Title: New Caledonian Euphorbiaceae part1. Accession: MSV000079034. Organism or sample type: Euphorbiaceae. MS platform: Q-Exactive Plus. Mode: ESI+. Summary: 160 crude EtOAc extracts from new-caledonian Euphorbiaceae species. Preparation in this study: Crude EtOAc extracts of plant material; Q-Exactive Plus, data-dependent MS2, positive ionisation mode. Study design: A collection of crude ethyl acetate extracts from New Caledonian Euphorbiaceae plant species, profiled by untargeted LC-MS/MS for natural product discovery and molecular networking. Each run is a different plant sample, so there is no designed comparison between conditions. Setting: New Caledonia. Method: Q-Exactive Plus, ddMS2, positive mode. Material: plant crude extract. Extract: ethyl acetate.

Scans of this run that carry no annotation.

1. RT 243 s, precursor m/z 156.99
115.964; 999,
125.003; 655,
106.992; 480,
74.938; 311,
97.008; 201,
133.975; 197,
92.948; 106,
78.997; 94,
126.955; 81,
110.071; 44,
53.940; 44,
72.938; 43,
113.964; 34,
114.966; 34,
133.950; 33,
102.091; 32

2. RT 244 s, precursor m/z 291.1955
135.080; 999,
119.085; 812,
81.070; 665,
63.890; 654,
147.080; 614,
109.065; 544,
131.086; 514,
145.101; 443,
95.086; 430,
57.034; 429,
79.055; 419,
67.055; 398,
107.086; 393,
93.070; 377,
117.070; 355,
109.101; 350,
91.055; 349,
157.101; 322,
273.185; 313,
97.101; 310,
121.101; 308,
55.055; 304,
105.070; 299,
129.070; 268,
149.096; 268,
133.101; 249,
159.117; 248,
63.894; 246

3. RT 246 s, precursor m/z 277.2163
109.101; 999,
107.086; 875,
93.070; 697,
121.101; 641,
81.070; 564,
95.086; 530,
133.101; 488,
137.096; 434,
119.086; 390,
105.070; 383,
135.116; 356,
79.055; 318,
69.070; 316,
201.164; 295,
67.055; 288,
161.132; 268,
147.116; 246,
123.117; 152,
149.132; 149,
145.101; 123,
159.116; 116,
173.132; 115,
109.065; 110,
125.096; 106,
277.217; 105,
55.055; 97,
131.085; 94,
151.111; 91

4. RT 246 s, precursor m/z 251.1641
251.164; 999,
119.086; 689,
133.101; 217,
187.148; 213,
95.086; 213,
81.070; 161,
123.117; 121,
109.101; 115,
147.117; 97,
107.085; 94,
163.075; 91,
173.132; 87,
93.070; 81,
69.070; 77,
105.070; 77,
159.116; 47,
55.055; 40,
229.074; 38,
67.055; 38,
145.101; 38,
204.928; 37,
205.159; 37,
113.964; 36,
207.138; 36,
189.162; 35,
131.085; 35,
121.102; 33,
215.143; 33

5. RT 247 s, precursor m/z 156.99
115.964; 999,
125.003; 565,
106.992; 423,
74.938; 295,
133.975; 194,
97.008; 161,
92.948; 107,
126.955; 68,
78.997; 65,
53.940; 47,
110.072; 41,
113.964; 35,
133.950; 33,
72.938; 33

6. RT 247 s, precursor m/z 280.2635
76.076; 999,
58.066; 397,
280.263; 230,
81.070; 101,
93.070; 83,
95.086; 66,
107.086; 61,
79.055; 56,
67.055; 56,
69.070; 53,
121.101; 38

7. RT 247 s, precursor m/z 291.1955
119.086; 999,
147.080; 891,
81.070; 867,
107.086; 533,
145.101; 523,
55.055; 506,
97.101; 503,
79.055; 466,
67.055; 465,
131.085; 450,
109.101; 408,
95.086; 402,
125.096; 383,
91.055; 364,
93.070; 357,
135.080; 345,
117.070; 316,
105.070; 312,
121.101; 310,
273.185; 280,
83.086; 267,
121.065; 247,
291.195; 242,
161.096; 234,
245.226; 228,
143.085; 227,
57.034; 215,
69.070; 212

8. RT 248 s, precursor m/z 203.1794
203.179; 999,
95.086; 533,
147.117; 397,
109.101; 349,
107.086; 263,
133.101; 194,
121.101; 188,
81.070; 174,
161.132; 160,
119.086; 158,
105.070; 152,
93.070; 108,
175.148; 93,
123.117; 63,
69.070; 52,
91.054; 42,
67.055; 37,
84.960; 35,
148.120; 35,
135.117; 26,
83.086; 23,
96.089; 21,
79.055; 19,
145.101; 19

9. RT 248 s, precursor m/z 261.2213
243.211; 999,
261.221; 718,
123.080; 585,
95.086; 563,
111.081; 507,
109.101; 471,
189.164; 379,
173.132; 353,
147.117; 349,
81.070; 337,
107.086; 292,
187.148; 287,
119.086; 264,
135.117; 261,
121.101; 234,
133.101; 226,
149.132; 218,
93.070; 202,
123.117; 199,
159.116; 182,
137.096; 170,
161.133; 161,
201.164; 145,
105.070; 144,
97.101; 136,
163.148; 131,
83.086; 124,
145.101; 117

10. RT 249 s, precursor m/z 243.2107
243.211; 999,
173.132; 488,
187.148; 419,
95.086; 280,
119.086; 232,
159.117; 223,
145.101; 221,
147.117; 208,
161.132; 181,
81.070; 175,
121.101; 165,
109.101; 162,
135.117; 162,
107.086; 151,
105.070; 140,
131.085; 138,
149.132; 134,
201.164; 133,
133.101; 122,
62.061; 105,
69.070; 75,
93.070; 74,
83.086; 63,
215.179; 58,
123.117; 47,
174.136; 46,
188.152; 43,
175.149; 42

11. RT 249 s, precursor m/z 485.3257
319.190; 999,
159.117; 249,
95.086; 246,
467.315; 210,
255.175; 198,
175.148; 192,
301.180; 191,
119.086; 120,
107.086; 116,
121.101; 103,
93.070; 102,
133.101; 100,
135.117; 97,
187.148; 96,
320.196; 93,
145.101; 91,
173.132; 87,
69.070; 84,
147.117; 83,
403.300; 79,
421.308; 77,
273.185; 73,
109.101; 71,
149.133; 69,
215.143; 68,
185.132; 68,
449.305; 65,
65.960; 63

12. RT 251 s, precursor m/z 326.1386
121.065; 999,
190.086; 436,
218.081; 414,
135.080; 409,
281.117; 401,
173.060; 318,
251.106; 212,
204.065; 209,
143.049; 203,
223.111; 143,
149.059; 118,
135.044; 103,
159.080; 94,
176.070; 53,
72.045; 49,
160.075; 43,
219.083; 40,
105.070; 40,
282.120; 39,
113.965; 32

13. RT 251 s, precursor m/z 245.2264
149.132; 999,
163.148; 894,
81.070; 837,
245.226; 740,
95.086; 708,
107.086; 628,
135.117; 620,
121.101; 550,
109.101; 542,
175.148; 508,
189.164; 455,
123.117; 449,
97.102; 354,
161.132; 313,
93.070; 308,
69.070; 214,
83.086; 195,
147.117; 176,
105.070; 167,
133.101; 156,
137.132; 154,
67.055; 135,
119.085; 133,
55.055; 122,
164.151; 75,
150.136; 42,
136.120; 41,
79.055; 40

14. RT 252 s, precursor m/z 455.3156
133.101; 999,
121.101; 594,
161.132; 548,
107.086; 522,
109.101; 505,
147.117; 493,
187.148; 479,
159.117; 467,
119.086; 460,
95.086; 440,
135.117; 408,
185.133; 388,
175.148; 376,
205.158; 375,
201.163; 375,
189.127; 373,
145.101; 368,
173.132; 348,
189.163; 310,
177.127; 281,
163.148; 281,
149.132; 274,
85.065; 269,
215.179; 252,
123.117; 249,
81.070; 231,
203.143; 219,
131.085; 208

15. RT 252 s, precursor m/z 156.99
115.964; 999,
125.003; 500,
106.992; 378,
74.938; 300,
133.975; 203,
97.008; 150,
92.948; 100,
78.998; 66,
126.955; 48,
53.940; 39,
110.071; 38,
72.938; 36,
114.966; 30

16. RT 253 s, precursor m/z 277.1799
137.060; 999,
81.070; 136,
111.044; 108,
93.070; 89,
95.086; 71,
109.065; 68,
107.086; 67,
147.117; 65,
67.055; 61,
135.117; 56,
121.101; 52,
69.070; 50,
138.063; 46,
109.101; 45,
161.096; 42,
133.101; 42,
79.055; 40,
119.086; 40,
175.112; 39,
149.096; 31,
161.133; 31,
55.055; 30

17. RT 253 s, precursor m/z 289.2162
95.086; 999,
243.211; 837,
121.101; 563,
135.117; 506,
149.132; 486,
107.086; 291,
109.101; 280,
123.117; 227,
147.117; 226,
81.070; 214,
289.216; 203,
187.148; 184,
133.101; 176,
93.070; 176,
173.132; 166,
119.086; 152,
161.133; 133,
201.164; 122,
159.117; 111,
163.148; 92,
219.138; 85,
62.061; 82,
193.122; 79,
83.086; 78,
244.214; 77,
141.091; 76,
79.055; 71,
137.133; 47

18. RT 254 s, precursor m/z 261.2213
95.086; 999,
121.101; 779,
109.101; 735,
119.086; 727,
243.210; 720,
81.070; 659,
107.086; 592,
261.221; 532,
133.101; 502,
173.133; 469,
203.179; 469,
135.117; 453,
147.117; 453,
105.070; 447,
145.101; 445,
97.101; 439,
93.070; 425,
187.148; 425,
123.117; 371,
149.132; 364,
161.132; 330,
111.081; 321,
159.116; 273,
69.071; 269,
163.148; 269,
123.081; 230,
165.127; 196,
201.164; 194

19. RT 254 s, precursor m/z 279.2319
95.086; 999,
203.179; 969,
121.101; 959,
243.210; 927,
149.132; 753,
149.023; 657,
135.117; 641,
279.231; 549,
109.101; 542,
147.117; 537,
107.086; 492,
81.070; 488,
133.101; 443,
187.148; 402,
93.070; 365,
119.086; 347,
113.096; 334,
173.133; 332,
161.132; 293,
123.117; 221,
159.117; 216,
175.148; 187,
145.101; 170,
201.164; 168,
105.070; 165,
97.101; 164,
163.148; 161,
69.070; 157

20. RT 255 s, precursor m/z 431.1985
220.087; 999,
431.198; 902,
313.145; 528,
237.113; 188,
195.091; 96,
221.090; 85,
314.148; 64

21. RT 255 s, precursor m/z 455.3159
201.164; 999,
147.117; 917,
161.132; 852,
95.086; 723,
135.117; 718,
189.127; 681,
109.101; 671,
119.086; 646,
121.101; 638,
159.117; 616,
173.132; 554,
187.148; 551,
145.102; 524,
149.133; 520,
185.132; 518,
171.116; 506,
133.101; 500,
107.086; 426,
189.163; 421,
437.302; 392,
131.085; 370,
85.065; 357,
175.148; 344,
215.179; 326,
163.148; 323,
177.127; 302,
203.143; 291,
391.299; 289

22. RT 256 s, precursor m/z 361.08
345.056; 999,
329.061; 539,
346.058; 290,
361.082; 232,
330.032; 173,
314.037; 159,
330.064; 137,
344.050; 118,
300.058; 72,
328.056; 53,
331.034; 51,
286.042; 50,
301.064; 49,
327.045; 45,
302.037; 44,
316.054; 43,
315.041; 40

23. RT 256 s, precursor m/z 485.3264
233.154; 999,
187.148; 820,
95.086; 814,
119.086; 713,
205.159; 681,
159.117; 567,
485.331; 555,
189.163; 507,
109.101; 501,
173.133; 487,
133.101; 475,
107.086; 466,
147.117; 453,
161.132; 446,
135.117; 367,
121.101; 350,
163.148; 336,
175.148; 320,
439.320; 305,
421.311; 300,
145.101; 292,
81.070; 289,
105.070; 272,
93.070; 260,
171.117; 260,
149.133; 247,
201.164; 246,
215.144; 241

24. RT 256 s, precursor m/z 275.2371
135.117; 999,
109.102; 997,
95.086; 966,
121.101; 811,
147.117; 780,
107.086; 737,
133.101; 717,
119.086; 684,
81.071; 614,
275.237; 587,
105.070; 578,
257.226; 549,
161.133; 476,
149.133; 454,
93.071; 447,
163.148; 370,
123.117; 335,
145.101; 323,
159.117; 309,
67.055; 307,
173.133; 291,
91.055; 289,
201.164; 279,
69.071; 246,
187.148; 238,
83.086; 204,
131.086; 188,
79.055; 185

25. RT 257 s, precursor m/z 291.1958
135.080; 999,
119.086; 834,
81.070; 705,
145.101; 512,
107.086; 481,
147.081; 456,
93.070; 449,
109.065; 428,
79.055; 421,
131.086; 386,
117.070; 375,
95.086; 360,
121.065; 346,
67.055; 327,
291.194; 308,
55.055; 298,
161.096; 297,
57.034; 269,
91.055; 268,
149.096; 262,
105.070; 255,
273.185; 254,
157.101; 247,
143.086; 243,
83.086; 242,
121.101; 227,
159.117; 200,
95.050; 198

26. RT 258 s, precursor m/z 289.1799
289.180; 999,
159.080; 274,
57.034; 202,
271.169; 138,
119.086; 116,
135.080; 104,
233.154; 89,
95.086; 87,
107.086; 85,
67.055; 81,
93.070; 77,
109.102; 77,
79.055; 76,
81.071; 76,
147.080; 72,
55.055; 69,
105.070; 64,
107.050; 62,
163.148; 61,
97.102; 55,
121.065; 55,
91.055; 53,
121.101; 53,
83.086; 49,
109.065; 48,
131.086; 48,
95.049; 45,
145.101; 43

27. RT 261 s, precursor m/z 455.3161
121.101; 999,
95.086; 855,
109.102; 810,
107.086; 586,
185.133; 495,
159.117; 474,
133.101; 453,
147.117; 452,
119.086; 430,
81.071; 417,
187.148; 413,
93.070; 402,
163.149; 364,
135.117; 347,
201.163; 343,
161.133; 333,
173.133; 329,
123.117; 325,
203.143; 324,
177.164; 315,
199.148; 307,
149.133; 277,
145.101; 264,
85.065; 255,
175.148; 252,
105.070; 220,
213.164; 219,
131.086; 218

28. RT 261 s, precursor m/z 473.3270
175.148; 999,
109.102; 900,
95.086; 780,
121.101; 591,
107.086; 398,
127.111; 376,
147.117; 345,
81.070; 335,
177.164; 315,
133.101; 310,
119.086; 299,
135.117; 281,
85.065; 259,
171.117; 234,
145.101; 233,
187.148; 232,
69.070; 226,
123.117; 219,
189.163; 217,
149.133; 210,
93.070; 195,
201.164; 193,
173.132; 166,
159.117; 119,
163.148; 116,
105.070; 114,
215.143; 105,
185.132; 102

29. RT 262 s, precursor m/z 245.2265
149.132; 999,
95.086; 932,
245.226; 825,
135.117; 735,
81.070; 676,
121.101; 620,
189.164; 620,
109.101; 620,
107.086; 582,
175.148; 556,
123.117; 554,
163.148; 511,
97.101; 396,
161.132; 382,
93.070; 351,
147.117; 280,
69.070; 264,
133.101; 208,
137.132; 206,
83.086; 185,
119.086; 176,
105.070; 164,
55.055; 156,
67.055; 103,
203.179; 95,
57.071; 82,
111.117; 79,
150.136; 76

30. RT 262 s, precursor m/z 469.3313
305.211; 999,
269.190; 959,
121.101; 577,
119.085; 524,
95.086; 443,
123.117; 442,
287.201; 441,
187.148; 405,
109.101; 404,
107.086; 377,
433.312; 364,
451.323; 340,
173.132; 320,
133.101; 304,
159.117; 292,
147.116; 291,
135.117; 286,
469.338; 280,
161.132; 260,
185.133; 248,
201.164; 245,
203.143; 240,
409.271; 233,
145.101; 222,
229.123; 202,
165.127; 200,
93.070; 198,
105.070; 193

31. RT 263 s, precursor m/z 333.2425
135.117; 999,
107.086; 731,
121.101; 532,
149.132; 457,
109.101; 395,
163.148; 365,
95.086; 353,
93.070; 348,
243.211; 342,
123.117; 247,
159.117; 236,
255.211; 230,
81.070; 217,
125.096; 212,
133.101; 209,
147.117; 202,
119.085; 186,
145.101; 154,
161.133; 136,
173.132; 136,
245.226; 128,
187.148; 103,
105.070; 101,
205.123; 98,
199.148; 92,
171.116; 92,
153.091; 90,
273.221; 87

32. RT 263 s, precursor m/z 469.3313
305.211; 999,
269.190; 938,
121.101; 582,
95.086; 489,
119.086; 480,
287.201; 454,
270.194; 449,
123.117; 444,
109.101; 411,
173.133; 410,
306.214; 400,
133.101; 381,
107.086; 367,
147.117; 359,
135.117; 344,
171.117; 317,
187.148; 311,
203.143; 299,
81.070; 287,
451.320; 279,
161.133; 271,
433.312; 269,
159.117; 252,
175.148; 250,
229.123; 250,
191.143; 244,
288.206; 244,
201.164; 230

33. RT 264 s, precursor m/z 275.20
275.200; 999,
147.117; 968,
133.101; 964,
105.070; 859,
119.086; 816,
173.132; 639,
159.117; 519,
107.086; 509,
81.070; 488,
91.055; 480,
95.086; 421,
145.101; 419,
131.085; 375,
161.132; 370,
121.101; 352,
93.070; 338,
69.070; 332,
67.055; 300,
109.101; 292,
83.086; 274,
157.101; 268,
257.191; 264,
79.055; 230,
149.096; 223,
135.117; 221,
135.080; 210,
55.055; 203,
199.148; 187

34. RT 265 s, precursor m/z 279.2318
81.070; 999,
95.086; 972,
67.055; 670,
109.101; 612,
93.070; 367,
69.070; 346,
121.101; 346,
107.086; 302,
135.117; 292,
123.117; 247,
149.023; 235,
79.055; 215,
261.221; 181,
83.086; 168,
133.101; 145,
161.132; 144,
119.085; 142,
147.117; 139,
55.055; 138,
149.133; 136,
97.065; 116,
97.101; 113,
279.232; 110,
85.065; 107,
105.070; 104,
71.050; 102,
57.070; 91,
145.102; 87

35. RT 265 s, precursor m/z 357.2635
95.086; 999,
279.232; 999,
81.070; 815,
67.055; 596,
109.101; 573,
121.101; 543,
261.221; 519,
135.117; 399,
69.070; 368,
123.117; 367,
107.086; 322,
93.070; 282,
83.086; 244,
161.132; 241,
133.101; 188,
145.101; 178,
147.116; 165,
243.211; 164,
149.132; 162,
79.055; 157,
131.085; 146,
119.086; 95,
159.117; 95,
153.127; 86,
173.133; 85,
137.132; 80,
163.149; 78,
97.101; 74

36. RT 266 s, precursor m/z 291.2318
245.226; 999,
95.086; 720,
109.101; 426,
81.070; 420,
123.117; 305,
149.133; 304,
121.101; 303,
135.117; 281,
133.101; 218,
107.086; 203,
137.132; 184,
161.132; 177,
175.148; 163,
147.116; 139,
189.164; 136,
163.148; 116,
246.230; 112,
93.070; 110,
69.070; 108,
67.055; 101,
83.086; 97,
119.086; 93,
291.231; 92,
105.070; 89,
60.045; 77,
79.055; 72,
145.101; 68,
55.055; 68

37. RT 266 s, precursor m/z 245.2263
149.132; 999,
245.227; 791,
95.086; 719,
163.148; 686,
121.101; 603,
135.117; 590,
189.164; 553,
81.070; 540,
107.086; 531,
109.101; 525,
175.148; 484,
97.102; 447,
123.117; 405,
161.132; 349,
93.070; 260,
147.117; 257,
133.101; 233,
69.070; 223,
55.055; 174,
83.086; 165,
67.055; 155,
119.086; 147,
105.070; 130,
137.133; 128,
111.117; 110,
150.136; 106,
203.179; 58,
79.055; 53

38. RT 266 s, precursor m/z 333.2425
107.086; 999,
135.117; 959,
121.101; 848,
95.086; 622,
109.101; 514,
93.070; 485,
243.210; 417,
149.132; 367,
163.148; 339,
119.086; 318,
123.117; 294,
81.070; 290,
255.210; 288,
133.101; 282,
125.096; 265,
161.133; 248,
145.101; 203,
159.117; 202,
105.070; 197,
147.117; 129,
173.132; 112,
67.055; 105,
111.080; 103,
199.148; 95,
333.243; 92,
175.148; 91,
83.086; 85,
187.148; 84

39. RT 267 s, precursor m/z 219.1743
219.174; 999,
203.143; 245,
159.117; 59,
145.101; 41,
161.132; 36,
121.102; 34,
95.086; 34,
119.086; 34,
201.163; 33,
133.101; 33,
173.133; 31,
107.086; 29,
105.070; 26,
204.146; 25,
93.070; 24,
134.956; 24,
135.117; 22,
81.070; 21,
175.148; 19,
131.086; 19,
109.101; 18,
69.070; 17,
123.117; 17,
152.967; 17,
163.112; 11,
192.962; 11,
147.117; 10,
150.951; 10

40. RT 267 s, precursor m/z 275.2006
275.200; 999,
133.101; 922,
147.116; 918,
119.085; 708,
105.070; 695,
95.086; 653,
107.086; 571,
145.101; 448,
159.117; 444,
135.081; 394,
81.070; 364,
93.070; 360,
161.132; 351,
131.086; 343,
69.070; 342,
91.055; 339,
121.101; 329,
67.055; 324,
173.132; 312,
109.102; 287,
79.055; 273,
149.096; 240,
71.050; 209,
229.194; 186,
135.117; 122,
83.086; 121,
55.055; 116,
175.112; 111

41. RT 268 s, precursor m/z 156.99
115.964; 999,
125.003; 436,
106.992; 338,
74.938; 289,
133.975; 219,
97.008; 127,
92.948; 102,
78.998; 61,
126.955; 38,
113.964; 35,
72.938; 32,
53.940; 30

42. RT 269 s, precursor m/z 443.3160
95.086; 999,
137.132; 936,
81.070; 736,
123.117; 468,
109.101; 467,
217.122; 157,
69.070; 134,
83.086; 129,
57.071; 116,
107.086; 113,
147.117; 107,
121.101; 105,
67.055; 100,
135.117; 97,
149.133; 95,
171.117; 92,
263.128; 89,
173.133; 86,
280.263; 84,
93.070; 81,
119.086; 78,
133.101; 72,
161.133; 71,
97.102; 71,
145.101; 63,
157.101; 62,
189.164; 61,
201.164; 60

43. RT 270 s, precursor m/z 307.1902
111.044; 999,
83.050; 731,
81.070; 209,
93.070; 191,
95.086; 190,
57.034; 180,
119.085; 156,
133.101; 156,
55.055; 155,
67.055; 146,
131.085; 132,
79.055; 130,
107.086; 113,
135.080; 112,
105.070; 109,
147.080; 106,
107.049; 99,
109.065; 95,
159.116; 92,
109.101; 92,
91.055; 86,
177.128; 81,
133.065; 58,
69.070; 56,
83.086; 54,
145.101; 49,
159.080; 49,
97.101; 49

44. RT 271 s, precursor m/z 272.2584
272.258; 999,
104.071; 584,
58.066; 344,
57.071; 147,
71.086; 105,
85.102; 53,
135.080; 28,
107.086; 19

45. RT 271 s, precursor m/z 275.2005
275.201; 999,
133.101; 864,
147.117; 686,
105.070; 666,
119.086; 619,
159.117; 398,
81.070; 394,
95.086; 362,
145.101; 327,
91.055; 326,
93.070; 312,
109.101; 310,
107.086; 279,
161.133; 269,
121.101; 251,
67.055; 228,
69.071; 223,
161.096; 200,
131.086; 199,
257.190; 197,
79.055; 188,
83.086; 188,
55.055; 183,
71.086; 162,
135.117; 159,
173.132; 155,
135.081; 137,
149.132; 133

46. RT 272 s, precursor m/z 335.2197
335.219; 999,
95.086; 59,
275.161; 49,
81.070; 41,
113.963; 39,
317.208; 37,
93.070; 34,
107.085; 31,
105.070; 29,
60.045; 27,
121.101; 27,
109.101; 25,
123.081; 24,
145.101; 22,
159.116; 22,
208.867; 21,
187.018; 20,
147.116; 20,
135.116; 19,
203.984; 19,
143.837; 18

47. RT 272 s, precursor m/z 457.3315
95.086; 999,
137.132; 903,
81.070; 814,
109.101; 431,
123.117; 385,
107.086; 207,
121.101; 172,
215.142; 169,
69.070; 151,
135.116; 151,
149.133; 142,
145.101; 135,
147.117; 133,
67.055; 123,
119.086; 122,
83.086; 122,
133.101; 121,
199.148; 119,
159.117; 118,
105.070; 112,
189.164; 111,
161.133; 111,
203.143; 111,
57.071; 103,
217.159; 101,
185.133; 100,
187.148; 91,
171.117; 90

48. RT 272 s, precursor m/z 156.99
115.964; 999,
125.003; 488,
106.992; 374,
74.938; 310,
133.975; 204,
97.008; 145,
92.948; 106,
78.998; 65,
126.956; 41,
72.938; 35,
53.940; 30,
113.964; 30

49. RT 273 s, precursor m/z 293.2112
151.112; 999,
95.049; 427,
119.085; 388,
95.086; 368,
107.086; 331,
81.070; 316,
145.101; 315,
187.148; 292,
83.086; 234,
93.070; 232,
133.101; 232,
163.112; 220,
71.086; 209,
91.055; 199,
105.070; 197,
121.101; 191,
149.096; 189,
67.055; 185,
275.200; 183,
55.055; 176,
131.085; 173,
177.128; 171,
159.117; 165,
99.081; 165,
147.117; 164,
69.070; 160,
109.102; 139,
79.055; 130

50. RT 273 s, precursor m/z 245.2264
149.132; 999,
245.226; 642,
163.148; 631,
97.102; 446,
95.086; 409,
175.148; 328,
81.070; 324,
189.164; 323,
135.117; 320,
121.101; 280,
109.102; 256,
123.117; 248,
107.086; 243,
93.070; 210,
161.133; 186,
69.071; 124,
55.055; 111,
119.086; 107,
147.117; 99,
83.086; 78,
150.136; 68,
133.101; 66,
137.132; 62,
164.151; 62,
57.070; 60,
105.070; 59,
67.055; 47,
62.061; 39

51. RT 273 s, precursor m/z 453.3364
201.164; 999,
189.164; 888,
119.086; 786,
107.086; 726,
95.086; 643,
121.101; 632,
187.148; 586,
133.101; 563,
159.117; 559,
109.102; 540,
145.101; 524,
215.179; 443,
175.148; 438,
161.132; 425,
147.117; 417,
135.117; 405,
105.070; 401,
213.164; 390,
93.070; 345,
173.132; 337,
81.070; 325,
219.174; 292,
123.117; 263,
163.148; 253,
407.333; 252,
203.179; 244,
177.164; 242,
149.132; 235
